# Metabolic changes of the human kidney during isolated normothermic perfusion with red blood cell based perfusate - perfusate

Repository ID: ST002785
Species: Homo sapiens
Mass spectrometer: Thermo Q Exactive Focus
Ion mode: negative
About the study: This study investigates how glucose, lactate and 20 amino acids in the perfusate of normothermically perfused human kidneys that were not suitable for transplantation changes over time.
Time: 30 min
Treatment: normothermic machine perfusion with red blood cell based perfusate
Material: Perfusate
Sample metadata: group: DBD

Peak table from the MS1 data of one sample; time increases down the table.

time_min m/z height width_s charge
12.90 162.978 3.4e4 6 -
12.90 153.991 3.4e4 4 -
12.90 149.108 3.3e4 4 -
12.90 229.119 9.3e4 12 -
12.90 485.026 5.2e4 8 -
12.90 147.946 4.4e4 12 -
12.90 88.012 3.3e4 8 -
12.91 193.911 6.4e4 15 -
12.91 143.034 3.4e4 15 -
12.91 370.060 1.7e5 33 -
12.92 117.019 9.6e4 71 -
12.92 162.041 8.2e4 10 -
12.92 103.003 8.0e4 26 -
12.92 158.046 6.9e4 20 -
12.92 197.014 5.5e4 5 -
12.92 132.030 4.4e4 7 -
12.92 116.035 4.2e4 16 -
12.92 172.088 3.4e4 3 -
12.93 115.007 3.0e5 22 -
12.93 205.071 5.3e4 8 -
12.93 122.033 4.3e4 19 -
12.93 157.050 1.4e5 31 -
12.93 189.077 7.0e4 13 -
12.93 254.961 5.1e4 2 -
12.93 169.086 3.5e4 9 -
12.93 145.077 3.4e4 2 -
12.93 189.040 3.3e4 6 -
12.94 177.040 1.6e5 14 -
12.94 239.016 1.4e5 4 -
12.94 191.055 8.0e4 9 -
12.94 235.953 5.9e4 7 -
12.94 144.030 3.6e4 5 -
12.94 290.107 3.4e4 10 -
12.94 161.045 2.4e5 15 -
12.94 140.971 2.3e5 4 -
12.94 141.060 1.9e5 2 -
12.94 166.022 1.7e5 22 -
12.94 248.973 3.5e4 7 -
12.95 247.990 1.7e5 4 -
12.95 187.097 3.5e4 3 -
12.95 174.893 2.6e5 4 -
12.95 85.029 5.3e4 13 -
12.96 115.003 6.0e4 18 -
12.96 175.035 4.1e4 2 -
12.96 290.088 3.3e4 7 -
12.97 289.104 2.8e5 9 -
12.97 149.009 1.1e5 6 -
12.97 158.127 3.3e4 3 -
12.97 163.024 1.2e5 8 -
12.97 174.040 3.8e4 6 -
12.98 315.041 2.0e5 10 1
12.98 205.035 1.5e5 15 -
12.98 123.902 1.1e5 605 -
12.98 190.035 8.6e4 8 -
12.98 176.064 6.7e4 12 -
12.98 150.002 3.4e4 11 -
12.98 174.899 8.9e4 17 -
12.99 129.019 2.4e5 9 1
12.99 193.026 4.8e4 3 -
12.99 343.994 4.3e4 6 -
12.99 185.154 3.2e4 9 -
12.99 548.866 2.3e5 61 -
12.99 292.086 1.8e5 8 -
12.99 287.397 6.5e4 12 -
12.99 140.982 4.0e4 4 -
12.99 353.010 3.3e4 10 -
12.99 259.934 3.3e4 9 -
13.00 466.014 1.2e5 25 -
13.00 174.012 6.3e4 351 -
13.00 207.014 5.0e4 27 -
13.00 141.054 3.5e4 2 -
13.01 78.959 2.5e5 3 -
13.02 78.956 5.1e4 5 -
13.02 194.029 4.8e4 17 -
13.02 125.900 4.0e4 8 -
13.02 138.936 3.3e4 7 -
13.03 172.088 3.3e4 26 -
13.03 174.906 6.1e4 20 -
13.03 119.069 5.4e4 23 -
13.03 76.979 4.7e4 9 -
13.03 270.061 4.6e4 13 -
13.03 318.360 3.7e4 9 -
13.03 191.107 3.2e4 4 -
13.04 175.019 3.0e5 5 -
13.04 140.971 1.2e5 8 -
13.04 291.895 1.2e5 160 -
13.04 111.009 8.9e4 36 -
13.04 175.005 6.9e4 9 -
13.04 192.911 5.4e4 4 -
13.04 221.104 4.3e4 28 -
13.04 308.900 3.6e4 18 -
13.04 174.892 2.0e5 2 -
13.04 659.986 4.6e4 24 -
13.05 216.853 1.0e5 30 -
13.05 209.030 5.8e4 15 -
13.05 193.023 5.6e4 14 -
13.06 140.986 6.6e4 48 -
13.06 125.900 4.2e4 4 -
13.06 293.087 4.1e4 6 -
13.06 151.061 3.3e4 3 -
